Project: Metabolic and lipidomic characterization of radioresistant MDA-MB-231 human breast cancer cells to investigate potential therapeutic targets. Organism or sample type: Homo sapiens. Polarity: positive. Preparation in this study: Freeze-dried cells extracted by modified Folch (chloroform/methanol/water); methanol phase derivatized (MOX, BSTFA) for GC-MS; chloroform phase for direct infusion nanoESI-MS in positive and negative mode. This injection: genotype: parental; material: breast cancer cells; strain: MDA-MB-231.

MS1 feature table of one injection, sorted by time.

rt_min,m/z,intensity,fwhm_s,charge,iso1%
0.71,798.6,1.7e4,2,-,-
0.72,734.9,2.5e4,2,-,-
0.72,721.3,2.1e4,5,1,56
0.72,841.3,1.9e4,1,-,-
0.72,504.8,1.7e4,2,-,-
0.72,804.7,2.1e4,2,-,-
0.72,794.5,1.9e4,9,-,-
0.72,782.2,1.8e4,1,-,-
0.72,1034.4,1.7e4,1,-,-
0.72,615.8,1.6e4,3,-,-
0.72,817.0,3.2e4,18,-,-
0.72,800.1,3.0e4,2,-,-
0.72,532.3,3.0e4,1,-,-
0.72,625.1,2.2e4,12,-,-
0.72,815.3,2.2e4,1,-,-
0.72,808.4,2.1e4,4,-,-
0.72,1015.5,2.1e4,2,-,-
0.72,795.5,2.3e4,3,-,-
0.72,626.8,2.3e4,18,-,-
0.72,533.2,2.2e4,4,-,-
0.72,1038.4,1.8e4,3,-,-
0.72,580.8,1.8e4,2,-,-
0.72,1032.8,1.7e4,4,-,-
0.72,585.1,2.4e4,5,-,-
0.72,814.5,2.2e4,5,-,-
0.72,822.9,2.0e4,5,-,-
0.72,944.3,1.6e4,2,-,-
0.73,782.9,2.5e4,2,-,-
0.73,758.0,2.5e4,2,-,-
0.73,1009.7,2.4e4,1,-,-
0.73,832.1,2.2e4,5,-,-
0.73,609.6,2.0e4,2,-,-
0.73,773.7,1.7e4,2,-,-
0.73,1070.1,1.6e4,4,-,-
0.73,1008.4,1.6e4,9,-,-
0.73,744.5,2.5e4,7,-,-
0.73,537.3,1.7e4,2,-,-
0.73,895.8,3.0e4,15,-,-
0.73,808.6,2.9e4,5,-,-
0.73,1036.7,2.4e4,15,-,-
